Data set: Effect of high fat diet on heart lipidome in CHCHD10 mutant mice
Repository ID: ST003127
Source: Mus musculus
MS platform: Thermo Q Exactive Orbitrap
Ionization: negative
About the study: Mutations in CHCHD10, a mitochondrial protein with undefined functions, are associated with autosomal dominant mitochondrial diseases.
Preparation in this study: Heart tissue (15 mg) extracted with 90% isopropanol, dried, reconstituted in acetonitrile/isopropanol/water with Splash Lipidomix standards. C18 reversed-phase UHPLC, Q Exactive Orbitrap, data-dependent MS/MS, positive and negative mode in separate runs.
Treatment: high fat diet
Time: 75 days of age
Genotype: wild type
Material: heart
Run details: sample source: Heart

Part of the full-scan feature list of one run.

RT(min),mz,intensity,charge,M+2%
17.37,764.5823,4.3e5,-,-
17.37,1539.0613,3.3e5,1,55
17.37,1552.0409,2.4e5,1,88
17.37,849.4980,2.2e5,1,-
17.37,900.4990,1.7e5,-,-
17.39,561.5231,4.7e5,1,-
17.39,848.4857,2.1e5,-,-
17.39,763.9643,1.6e5,-,-
17.39,936.5369,1.3e5,-,-
17.39,217.7374,4.3e4,-,-
17.41,894.4822,3.3e5,1,-
17.41,862.5022,1.8e5,1,-
17.41,690.0049,1.0e5,-,-
17.41,884.5680,6.4e4,-,-
17.43,827.5203,3.9e5,-,-
17.43,737.5825,2.0e5,-,-
17.43,765.0856,1.6e5,-,-
17.43,578.5136,1.5e5,-,-
17.43,951.6069,1.4e5,-,-
17.45,848.5443,4.1e5,-,-
17.45,865.5921,3.7e5,-,-
17.45,1598.1148,2.0e5,-,-
17.45,748.5715,1.2e5,-,-
17.45,901.5021,1.0e5,-,-
17.47,691.0013,2.8e5,-,-
17.47,787.5718,1.4e5,-,-
17.47,877.5777,9.5e4,-,-
17.47,554.4786,9.0e4,-,-
17.49,750.5443,3.2e5,-,-
17.49,814.5952,2.2e5,1,-
17.49,1576.1252,2.0e5,1,-
17.49,1563.1677,1.2e5,-,-
17.49,769.5592,1.1e5,-,-
17.49,221.8943,4.4e4,-,-
17.51,955.5535,4.4e5,1,23
17.51,807.5195,1.7e5,-,-
17.51,946.5806,1.7e5,-,-
17.52,800.5358,3.6e5,1,-
17.52,734.5135,1.7e5,-,-
17.52,1594.1379,1.4e5,1,-
17.52,695.9963,1.1e5,-,-
17.52,202.6443,4.1e4,-,-
17.54,848.5810,2.8e5,-,-
17.54,856.5116,1.8e5,1,-
17.54,794.5711,9.2e4,-,-
17.56,842.5230,2.3e5,-,-
17.56,326.1874,1.1e5,-,-
17.56,1569.1184,1.0e5,-,-
17.56,221.1542,8.5e4,-,-
17.56,1566.9652,6.9e4,-,-
17.58,1275.7525,2.9e5,1,-
17.58,1554.0867,2.1e5,-,-
17.58,908.5643,1.7e5,1,-
17.58,870.5476,1.6e5,-,-
17.58,773.6071,1.6e5,-,-
17.58,818.5823,1.1e5,-,-
17.58,857.5652,1.0e5,-,-
17.58,768.5595,9.3e4,-,-
17.58,758.5128,8.8e4,-,-
17.58,650.9490,8.1e4,-,-
17.60,1506.0841,2.0e5,1,-
17.60,1542.0923,1.5e5,-,-
17.62,883.4911,9.5e4,-,-
17.64,831.4879,4.8e5,-,-
17.64,293.1759,4.3e5,-,-
17.64,231.9314,2.7e5,-,-
17.64,736.5519,1.9e5,-,-
17.64,1536.0443,1.9e5,1,-
17.64,801.5672,1.4e5,-,-
17.64,804.4706,1.4e5,-,-
17.64,1266.9822,1.4e5,-,-
17.66,1538.0993,4.4e5,1,84
17.66,830.4770,4.4e5,-,-
17.66,876.4722,3.7e5,1,-
17.66,844.4892,2.6e5,-,-
17.66,1555.0893,2.6e5,-,-
17.66,1504.0716,2.3e5,1,-
17.66,846.4379,2.0e5,-,-
17.66,634.8818,2.0e5,-,-
17.66,597.4846,1.7e5,-,-
17.66,894.4434,1.7e5,-,-
17.66,860.4976,1.6e5,-,-
17.66,1565.1125,1.5e5,-,-
17.66,1485.0108,1.1e5,-,-
17.66,232.3695,8.9e4,-,-
17.68,311.1688,4.7e5,-,-
17.68,325.1843,4.3e5,-,-
17.68,747.4267,3.2e5,-,-
17.68,933.5992,3.1e5,1,-
17.68,787.5965,2.1e5,1,-
17.68,473.2820,1.5e5,-,-
17.68,232.3645,7.3e4,-,-
17.70,580.4952,4.8e5,1,-
17.70,297.1525,1.5e5,-,-
17.72,882.4881,2.7e5,-,-
17.72,746.9794,1.7e5,-,-
17.72,327.2326,8.7e4,-,-
17.72,847.4406,8.5e4,-,-
17.72,346.0554,6.4e4,-,-
17.74,1233.7820,4.8e5,1,33
17.74,933.4474,3.3e5,1,-
17.74,791.5924,2.1e5,-,-
17.74,312.1716,1.5e5,-,-
17.74,236.1050,1.5e5,-,-
17.75,339.1997,3.2e5,-,-
17.75,1511.0278,1.8e5,-,-
17.75,747.0335,1.7e5,-,-
17.75,481.3321,5.7e4,-,-
17.77,918.5873,4.8e5,1,-
17.77,1542.0275,4.4e5,1,49
17.77,858.5257,4.2e5,1,-
17.77,771.9603,1.6e5,-,-
17.77,650.9468,6.1e4,-,-
17.79,902.4863,2.6e5,-,-
17.79,959.6161,2.2e5,1,-
17.79,908.5044,1.8e5,-,-
17.81,1541.1157,3.3e5,1,-
17.81,857.5035,3.3e5,-,-
17.81,856.4916,2.5e5,-,-
17.81,959.4598,2.2e5,-,-
17.81,794.5349,2.1e5,-,-
17.81,1566.1232,2.0e5,-,-
17.81,779.5386,1.9e5,-,-
17.81,690.0059,1.4e5,-,-
17.81,872.4545,1.1e5,-,-
17.81,211.8248,5.0e4,-,-
17.83,752.5235,2.0e5,-,-
17.83,906.5838,1.3e5,-,-
17.83,1558.1120,1.2e5,-,-
17.83,294.1787,1.1e5,-,-
17.83,1266.9801,7.3e4,-,-
17.83,379.2683,5.7e4,-,-
17.85,872.5750,2.0e5,-,-
17.87,848.5828,4.2e5,1,-
17.87,922.5802,4.2e5,1,-
17.87,823.5512,2.5e5,1,-
17.87,916.5890,2.0e5,-,-
17.89,864.6122,4.4e5,1,-
17.89,963.5579,2.6e5,-,-
17.89,844.5642,2.3e5,-,-
17.89,1574.1153,2.3e5,-,-
17.91,794.5700,3.6e5,1,-
17.91,1083.5720,2.2e5,-,-
17.91,1576.1210,1.6e5,-,-
17.93,219.5276,1.4e5,-,-
17.93,207.1386,5.6e4,-,-
17.95,647.4659,4.3e5,-,-
17.95,219.9014,3.9e5,-,-
17.95,1008.5511,3.3e5,1,-
17.95,845.5677,1.6e5,-,-
17.95,1019.6696,1.5e5,-,-
17.95,219.7759,1.5e5,-,-
17.95,1026.5256,1.5e5,-,-
17.95,220.1523,8.4e4,-,-
17.96,897.5893,4.9e5,-,-
17.96,877.9213,3.6e5,1,-
17.96,930.5613,2.4e5,1,-
17.96,879.4567,1.9e5,-,-
17.96,921.5995,1.3e5,-,-
17.98,962.5549,4.1e5,-,-
17.98,879.4803,3.9e5,-,-
17.98,1466.9717,2.5e5,-,-
17.98,964.5657,2.0e5,-,-
18.00,1575.1198,2.5e5,-,-
18.02,648.4700,2.2e5,-,-
18.04,1507.0734,1.9e5,-,-
18.06,777.5392,4.7e5,-,-
18.06,724.4978,3.7e5,-,-
18.06,949.5896,2.7e5,-,-
18.06,824.5827,1.9e5,-,-
18.06,1476.0867,1.4e5,-,-
18.06,1540.0708,1.3e5,-,-
18.06,1015.5721,1.3e5,-,-
18.08,825.5662,3.8e5,-,-
18.08,1501.0958,2.1e5,1,57
18.08,853.5356,1.2e5,-,-
18.08,640.6246,1.0e5,-,-
18.08,1266.9841,9.9e4,-,-
18.08,1566.9628,8.0e4,-,-
18.08,741.4715,7.7e4,-,-
18.08,815.5045,5.0e4,-,-
18.08,208.2082,4.7e4,-,-
18.10,249.9776,1.3e5,-,-
18.10,875.5154,1.1e5,-,-
18.12,1433.0697,3.1e5,1,44
18.12,1488.0438,2.2e5,1,-
18.12,851.5649,9.0e4,-,-
18.12,634.8817,8.8e4,-,-
18.14,700.5011,4.2e5,-,-
18.14,694.9952,2.4e5,-,-
18.14,904.5684,1.9e5,1,-
18.14,231.9313,1.8e5,-,-
18.14,312.1720,4.3e4,-,-
18.16,807.4894,2.4e5,-,-
18.16,339.1997,2.4e5,-,-
18.16,723.5828,2.2e5,-,-
18.16,909.5984,1.9e5,-,-
18.16,297.1526,1.3e5,-,-
18.16,850.5980,1.3e5,-,-
18.16,702.5079,1.2e5,-,-
